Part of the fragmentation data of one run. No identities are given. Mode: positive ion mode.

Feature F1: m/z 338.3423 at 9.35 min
83.0844 , 6 / 84.0815 , 6 / 85.1012 , 7 / 111.1134 , 7 / 125.0955 , 10 / 125.1345 , 6 / 128.1058 , 10 / 130.1058 , 6 / 135.1156 , 6 / 142.1203 , 11 / 155.1461 , 10 / 166.1703 , 5 / 174.9901 , 6 / 177.1565 , 4 / 184.0689 , 6 / 185.0945 , 6 / 191.1756 , 5 / 195.1712 , 4 / 196.1792 , 6 / 221.2267 , 8 / 298.3094 , 5 / 303.2991 , 5 / 304.3035 , 6 / 321.3122 , 14 / 338.3427 , 100

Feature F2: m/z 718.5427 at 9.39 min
86.0977 , 3 / 125.0004 , 4 / 184.0735 , 100 / 185.0750 , 6 / 265.2546 , 4 / 577.5191 , 40 / 578.5248 , 13 / 716.5550 , 10 / 718.5522 , 20

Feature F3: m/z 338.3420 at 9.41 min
95.0890 , 11 / 100.0776 , 7 / 112.1199 , 10 / 125.0965 , 7 / 128.1037 , 7 / 141.1261 , 6 / 152.0503 , 7 / 177.1661 , 5 / 181.0101 , 4 / 184.0668 , 7 / 185.1772 , 8 / 193.0959 , 6 / 198.1891 , 7 / 201.0134 , 6 / 212.0877 , 6 / 212.1976 , 7 / 218.8713 , 9 / 220.1257 , 7 / 237.2422 , 5 / 258.1945 , 5 / 272.8566 , 7 / 279.1598 , 4 / 282.8973 , 4 / 298.3056 , 12 / 303.3089 , 5 / 320.3055 , 5 / 321.3069 , 8 / 336.2555 , 4 / 338.3433 , 100

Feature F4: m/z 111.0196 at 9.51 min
79.0196 , 19 / 83.9948 , 14 / 88.0249 , 18 / 90.8846 , 22 / 96.0067 , 34 / 97.0086 , 100 / 97.9836 , 21 / 98.0056 , 17 / 100.0160 , 31 / 106.0162 , 72 / 106.0603 , 7 / 107.0157 , 13 / 109.0175 , 61

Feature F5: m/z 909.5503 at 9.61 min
186.0693 , 5 / 236.0497 , 4 / 240.1894 , 4 / 256.0865 , 4 / 260.0008 , 3 / 265.0108 , 5 / 283.0184 , 100 / 284.0299 , 6 / 285.0195 , 5 / 304.9924 , 3 / 305.9441 , 4 / 305.9762 , 22 / 306.9838 , 9 / 341.3233 , 4 / 443.2400 , 4 / 462.9256 , 4 / 465.1837 , 3 / 548.2244 , 3 / 552.1705 , 3 / 605.5609 , 3 / 606.5795 , 3 / 627.5318 , 4 / 628.5399 , 8 / 629.5255 , 5 / 647.5024 , 4 / 649.5118 , 5 / 650.5162 , 5 / 651.5467 , 12 / 652.5195 , 3 / 653.5400 , 6 / 781.5461 , 4 / 832.0155 , 4 / 892.3643 , 4 / 906.5054 , 10 / 907.5258 , 4 / 909.5456 , 42

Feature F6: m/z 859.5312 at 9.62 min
119.0847 , 10 / 125.0020 , 5 / 172.0951 , 7 / 184.0749 , 30 / 186.0794 , 4 / 203.1737 , 9 / 207.9960 , 10 / 208.9966 , 4 / 221.2249 , 5 / 239.2418 , 6 / 283.0111 , 7 / 284.0066 , 7 / 284.9966 , 5 / 287.2344 , 4 / 313.2744 , 19 / 385.2101 , 4 / 425.7485 , 4 / 502.3338 , 6 / 576.5054 , 5 / 584.4446 , 4 / 597.4887 , 8 / 599.5040 , 100 / 600.5084 , 53 / 600.8466 , 4 / 601.5187 , 33 / 602.5242 , 8 / 603.5304 , 23 / 604.5437 , 8 / 623.7542 , 5 / 651.5312 , 9 / 674.5175 , 13 / 731.6164 , 5 / 814.9391 , 5 / 856.5607 , 4 / 857.5404 , 10 / 859.5242 , 21

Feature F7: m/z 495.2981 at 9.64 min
91.0587 , 2 / 99.0802 , 2 / 139.1457 , 2 / 140.0622 , 2 / 184.0755 , 2 / 184.8839 , 2 / 301.1510 , 2 / 318.0935 , 1 / 319.9931 , 2 / 320.9405 , 2 / 331.2014 , 3 / 346.8106 , 2 / 354.0732 , 2 / 376.0533 , 1 / 407.7439 , 2 / 481.3539 , 1 / 492.3653 , 1 / 492.5541 , 1 / 493.1086 , 2 / 493.2847 , 2 / 493.3241 , 1 / 493.5552 , 2 / 493.5924 , 2 / 495.2979 , 100

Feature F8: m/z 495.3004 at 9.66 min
113.1013 , 11 / 132.9863 , 6 / 136.9276 , 6 / 172.1604 , 7 / 184.0709 , 8 / 190.8692 , 8 / 192.1786 , 3 / 208.1754 , 4 / 251.0787 , 5 / 258.0538 , 5 / 261.0584 , 5 / 316.9576 , 7 / 337.1661 , 6 / 390.0720 , 8 / 419.2187 , 6 / 419.2544 , 4 / 432.9906 , 6 / 433.7528 , 5 / 442.7691 , 7 / 469.0667 , 5 / 471.7399 , 5 / 475.3122 , 3 / 476.3994 , 5 / 483.8281 , 11 / 493.3792 , 5 / 493.6989 , 4 / 495.2965 , 100

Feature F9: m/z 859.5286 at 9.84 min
119.0856 , 5 / 131.0825 , 8 / 133.1026 , 5 / 147.1149 , 11 / 149.1372 , 5 / 184.0722 , 32 / 201.1674 , 6 / 203.1714 , 6 / 207.9360 , 6 / 207.9955 , 23 / 283.0238 , 15 / 283.9941 , 10 / 287.2328 , 5 / 313.2725 , 26 / 367.2856 , 6 / 374.1009 , 5 / 465.2335 , 5 / 575.5072 , 6 / 577.5089 , 7 / 597.4889 , 12 / 598.4913 , 10 / 598.6457 , 5 / 599.5008 , 100 / 600.5042 , 40 / 601.5107 , 22 / 602.5395 , 8 / 603.3069 , 5 / 603.5402 , 12 / 604.5372 , 19 / 673.5172 , 8 / 758.5530 , 7 / 759.5790 , 8 / 840.5043 , 5 / 856.5824 , 5 / 857.4949 , 8 / 859.5331 , 15

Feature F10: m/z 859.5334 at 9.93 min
161.1329 , 5 / 184.0733 , 39 / 185.1322 , 5 / 203.1817 , 5 / 207.9952 , 13 / 239.2332 , 8 / 269.2278 , 9 / 283.0166 , 20 / 286.0026 , 6 / 313.2731 , 23 / 314.2780 , 6 / 345.2766 , 4 / 349.2764 , 4 / 478.3399 , 6 / 511.2307 , 4 / 577.5156 , 5 / 594.2808 , 4 / 597.4876 , 11 / 598.4918 , 9 / 599.5013 , 100 / 600.3679 , 5 / 600.5116 , 33 / 601.5112 , 25 / 602.5221 , 11 / 603.3026 , 7 / 603.5303 , 36 / 628.5449 , 4 / 641.3543 , 4 / 651.5371 , 6 / 673.5117 , 6 / 770.6001 , 5 / 771.5111 , 4 / 800.5366 , 5 / 857.5189 , 12 / 857.6104 , 7 / 859.5381 , 15

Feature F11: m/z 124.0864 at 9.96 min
115.9660 , 4 / 124.0861 , 100

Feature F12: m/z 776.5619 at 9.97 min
146.9791 , 9 / 164.0103 , 7 / 184.0728 , 100 / 185.0803 , 4 / 307.3014 , 4 / 361.2650 , 4 / 385.2702 , 12 / 386.2709 , 7 / 389.2948 , 4 / 390.3118 , 4 / 392.2971 , 7 / 575.4990 , 5 / 576.5040 , 3 / 591.5430 , 7 / 597.4883 , 15 / 633.5181 , 5 / 635.5453 , 5 / 636.5382 , 5 / 637.5614 , 13 / 638.5472 , 8 / 639.5475 , 4 / 693.9937 , 5 / 721.4796 , 7 / 722.4771 , 4 / 731.4981 , 6 / 736.0491 , 3 / 773.6498 , 3 / 774.5444 , 20 / 774.6132 , 8 / 776.5632 , 19

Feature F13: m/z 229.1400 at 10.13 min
125.0655 , 5 / 130.0890 , 9 / 147.0921 , 6 / 150.0652 , 9 / 175.0541 , 7 / 184.8896 , 6 / 202.1285 , 4 / 210.9783 , 8 / 229.1414 , 100

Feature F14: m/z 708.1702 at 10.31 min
85.0967 , 6 / 124.9993 , 7 / 126.1355 , 7 / 182.1087 , 8 / 184.0747 , 70 / 185.0797 , 6 / 225.0556 , 11 / 251.2303 , 6 / 281.0553 , 8 / 293.2784 , 7 / 302.0578 , 7 / 309.3015 , 6 / 313.2664 , 15 / 314.2750 , 9 / 341.2939 , 10 / 356.0746 , 7 / 357.0430 , 7 / 360.0287 , 6 / 367.3320 , 6 / 371.1109 , 6 / 374.1039 , 7 / 374.6529 , 6 / 379.1441 , 7 / 447.1491 , 8 / 449.1279 , 6 / 462.3000 , 8 / 528.4665 , 8 / 563.5413 , 12 / 564.5276 , 8 / 599.5377 , 9 / 648.5814 , 6 / 704.4970 , 9 / 704.5624 , 10 / 705.5756 , 26 / 706.5754 , 12 / 708.1766 , 100

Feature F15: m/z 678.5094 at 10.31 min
97.0620 , 5 / 184.0727 , 100 / 285.2464 , 3 / 313.2649 , 5 / 314.2688 , 3 / 364.2624 , 6 / 535.5065 , 5 / 675.4617 , 4 / 675.4989 , 5 / 676.4483 , 4 / 676.5325 , 13 / 678.5051 , 50

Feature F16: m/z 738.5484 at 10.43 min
124.9992 , 6 / 184.0725 , 94 / 185.0755 , 9 / 311.2565 , 5 / 597.4883 , 20 / 598.4941 , 5 / 603.5304 , 7 / 735.5772 , 11 / 736.5709 , 3 / 738.5491 , 100

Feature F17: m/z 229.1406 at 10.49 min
147.9866 , 8 / 163.9764 , 8 / 168.1408 , 14 / 181.9686 , 10 / 181.9879 , 13 / 183.9713 , 8 / 184.8880 , 8 / 189.1136 , 10 / 229.1406 , 100

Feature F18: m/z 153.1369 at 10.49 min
83.0493 , 5 / 107.9606 , 9 / 153.1396 , 100

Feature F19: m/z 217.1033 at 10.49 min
127.9800 , 8 / 149.0850 , 8 / 161.0725 , 8 / 176.0984 , 9 / 217.1023 , 100

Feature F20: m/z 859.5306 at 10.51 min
119.0824 , 5 / 146.9842 , 17 / 184.0758 , 40 / 185.0765 , 5 / 203.1779 , 6 / 207.9992 , 14 / 283.0185 , 26 / 284.0205 , 6 / 313.2829 , 11 / 314.2725 , 8 / 575.4891 , 5 / 577.5121 , 6 / 597.4801 , 7 / 598.4799 , 6 / 599.5029 , 100 / 600.5082 , 22 / 601.5160 , 17 / 602.5089 , 6 / 603.5365 , 15 / 604.5353 , 7 / 651.5364 , 6 / 652.5494 , 6 / 673.5192 , 27 / 674.5239 , 16 / 680.6551 , 8 / 698.6675 , 12 / 699.6652 , 13 / 797.5078 , 15 / 799.5325 , 5 / 841.5977 , 5 / 856.5144 , 14 / 856.5829 , 63 / 857.1813 , 5 / 857.5187 , 13 / 857.5897 , 36 / 859.5200 , 6

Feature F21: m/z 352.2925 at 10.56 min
86.0971 , 8 / 93.0705 , 3 / 107.0847 , 3 / 124.9988 , 9 / 125.8310 , 5 / 142.1662 , 4 / 170.1543 , 5 / 184.0354 , 9 / 184.0724 , 100 / 185.0717 , 3 / 256.2607 , 6 / 264.2678 , 44 / 265.2682 , 12 / 312.3371 , 4 / 315.3094 , 5 / 316.1079 , 3 / 329.3023 , 4 / 343.2522 , 4 / 343.2854 , 18 / 343.7905 , 13 / 344.0788 , 4 / 344.2940 , 3 / 345.2927 , 4

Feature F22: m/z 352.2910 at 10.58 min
85.1009 , 5 / 124.9968 , 5 / 183.9336 , 4 / 184.0728 , 100 / 185.0748 , 5 / 264.2700 , 55 / 265.2718 , 15 / 343.2859 , 29 / 343.7894 , 12

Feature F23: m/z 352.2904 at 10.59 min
121.1020 , 4 / 125.0017 , 7 / 184.0727 , 100 / 186.0789 , 3 / 264.2688 , 59 / 265.2744 , 12 / 266.2715 , 4 / 309.2248 , 3 / 343.2851 , 21 / 343.7859 , 12

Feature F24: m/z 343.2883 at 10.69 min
86.0978 , 8 / 97.1044 , 9 / 100.9264 , 8 / 101.0684 , 7 / 109.0995 , 7 / 113.0278 , 9 / 123.1158 , 8 / 124.9964 , 14 / 184.0733 , 84 / 185.0757 , 25 / 248.2453 , 5 / 251.9127 , 6 / 256.2567 , 6 / 264.2691 , 100 / 265.2283 , 7 / 265.2707 , 34 / 283.2836 , 10 / 301.1330 , 4 / 341.1498 , 6 / 341.2675 , 9 / 343.2866 , 6

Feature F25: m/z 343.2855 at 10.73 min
86.0600 , 4 / 175.1164 , 10 / 184.0738 , 100 / 185.0774 , 11 / 196.0959 , 6 / 255.3086 , 5 / 256.2657 , 11 / 264.2708 , 69 / 264.9950 , 4 / 265.2700 , 12 / 265.9326 , 5 / 299.1830 , 5 / 300.3247 , 8 / 304.1610 , 4 / 324.2923 , 7 / 327.1505 , 6 / 340.9412 , 10 / 341.2649 , 13 / 343.2878 , 18

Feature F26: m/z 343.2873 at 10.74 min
86.0977 , 8 / 124.9993 , 19 / 151.1503 , 10 / 162.9103 , 10 / 184.0737 , 99 / 185.0775 , 14 / 201.1044 , 8 / 203.1477 , 14 / 206.0428 , 7 / 240.2305 , 5 / 247.2161 , 5 / 256.2623 , 30 / 264.2673 , 100 / 265.2727 , 16 / 279.9025 , 8 / 284.1560 , 7 / 301.1429 , 7 / 322.8996 , 8 / 341.2399 , 8 / 341.2695 , 13 / 343.2863 , 24

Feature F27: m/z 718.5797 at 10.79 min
86.0981 , 3 / 184.0723 , 100 / 185.0741 , 5 / 252.2662 , 3 / 264.2694 , 27 / 265.2707 , 4 / 266.2834 , 4 / 272.2535 , 3 / 282.2806 , 4 / 284.2948 , 4 / 536.5004 , 6 / 538.5182 , 12 / 539.5223 , 3 / 556.5311 , 12 / 574.4855 , 4 / 577.5214 , 11 / 698.5596 , 6 / 699.5571 , 7 / 718.5705 , 10

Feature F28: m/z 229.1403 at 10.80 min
149.0697 , 4 / 184.8914 , 12 / 211.1233 , 9 / 229.1384 , 100

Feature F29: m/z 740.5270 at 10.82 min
123.1157 , 4 / 125.0006 , 7 / 146.9812 , 4 / 184.0735 , 100 / 185.0767 , 8 / 337.2688 , 3 / 597.4849 , 7 / 598.4850 , 6 / 599.5045 , 35 / 600.5131 , 16 / 601.4988 , 5 / 603.5359 , 32 / 604.5379 , 4 / 738.5487 , 13 / 740.5215 , 18

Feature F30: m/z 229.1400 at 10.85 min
90.9748 , 8 / 120.0869 , 12 / 148.0899 , 10 / 149.0822 , 10 / 177.9542 , 11 / 184.8873 , 27 / 186.9841 , 5 / 188.1219 , 16 / 189.1115 , 11 / 200.1221 , 10 / 213.1018 , 12 / 214.0944 , 6 / 229.1422 , 100

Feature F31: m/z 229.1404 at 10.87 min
141.9635 , 6 / 145.9532 , 7 / 148.0866 , 8 / 157.9705 , 6 / 163.9559 , 5 / 184.8869 , 5 / 188.0976 , 6 / 189.1193 , 5 / 200.9536 , 5 / 214.0710 , 5 / 229.1408 , 100

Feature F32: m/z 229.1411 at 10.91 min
129.0455 , 7 / 137.9673 , 8 / 163.9594 , 5 / 181.9723 , 7 / 199.0905 , 8 / 200.9741 , 8 / 211.9718 , 7 / 229.1409 , 100

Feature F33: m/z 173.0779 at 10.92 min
130.0600 , 60 / 141.0525 , 12 / 153.9788 , 14 / 173.0774 , 100

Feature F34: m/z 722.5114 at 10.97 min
97.0648 , 3 / 105.0683 , 3 / 117.0681 , 3 / 131.0826 , 6 / 133.1010 , 3 / 135.1176 , 4 / 184.0727 , 87 / 185.0748 , 7 / 185.1335 , 3 / 266.2850 , 9 / 279.2659 , 5 / 328.2630 , 4 / 337.2699 , 3 / 359.2578 , 83 / 360.2621 , 14 / 362.2439 , 3 / 364.2598 , 33 / 365.2630 , 7 / 482.2667 , 13 / 542.4882 , 23 / 543.4938 , 4 / 577.5137 , 4 / 578.5236 , 9 / 581.4930 , 32 / 582.4958 , 12 / 666.4777 , 12 / 667.4861 , 5 / 719.5786 , 12 / 720.5722 , 34 / 722.5139 , 100

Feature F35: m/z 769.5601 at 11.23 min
124.9986 , 3 / 164.0089 , 3 / 184.0731 , 100 / 185.0754 , 11 / 203.1821 , 3 / 341.3028 , 8 / 624.5052 , 5 / 625.5164 , 8 / 626.5113 , 3 / 627.5361 , 27 / 628.5332 , 13 / 629.5463 , 15 / 630.5514 , 7 / 707.4982 , 7 / 709.5082 , 4 / 766.5653 , 12 / 767.5435 , 6 / 767.5862 , 6 / 769.5620 , 13

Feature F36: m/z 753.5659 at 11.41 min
125.0008 , 4 / 146.9822 , 12 / 184.0728 , 100 / 185.0762 , 3 / 361.2737 , 11 / 362.2793 , 3 / 385.2750 , 3 / 386.2787 , 7 / 389.3099 , 5 / 392.2957 , 4 / 609.5245 , 7 / 610.5267 , 4 / 611.5430 , 6 / 612.5549 , 4 / 613.5515 , 8 / 697.4758 , 7 / 750.5358 , 14 / 751.5475 , 6 / 753.5613 , 10

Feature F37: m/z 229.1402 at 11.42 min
114.9515 , 6 / 119.9757 , 6 / 120.9816 , 9 / 124.0846 , 7 / 149.0718 , 6 / 152.1875 , 7 / 171.0757 , 9 / 174.1221 , 4 / 190.1191 , 5 / 204.9481 , 8 / 210.0891 , 6 / 229.1407 , 100

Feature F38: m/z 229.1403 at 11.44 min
82.9491 , 8 / 83.0621 , 4 / 118.9658 , 8 / 119.9776 , 6 / 147.0834 , 5 / 148.0917 , 13 / 163.9622 , 5 / 168.0729 , 5 / 184.8911 , 5 / 186.9629 , 3 / 187.9895 , 8 / 188.1194 , 3 / 190.8981 , 4 / 201.0680 , 7 / 211.1248 , 15 / 229.1390 , 100

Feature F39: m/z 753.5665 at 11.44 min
86.0961 , 4 / 91.0546 , 3 / 121.0995 , 3 / 133.1011 , 4 / 146.9820 , 20 / 147.1162 , 3 / 184.0730 , 100 / 185.0763 , 4 / 307.2982 , 5 / 361.2752 , 17 / 362.2721 , 5 / 364.2591 , 5 / 365.2578 , 3 / 385.2726 , 16 / 386.2783 , 17 / 387.2770 , 8 / 392.2924 , 13 / 393.2970 , 3 / 551.4999 , 9 / 573.4846 , 6 / 608.5062 , 3 / 609.5261 , 5 / 611.5410 , 7 / 613.5518 , 7 / 697.4742 , 9 / 698.4760 , 4 / 749.5256 , 4 / 750.5350 , 31 / 751.5623 , 5 / 753.5577 , 11

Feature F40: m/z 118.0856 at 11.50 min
112.9563 , 4 / 118.0875 , 100

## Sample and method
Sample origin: Mus musculus
Acquired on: maXis
Data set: CalTech murine model autism study
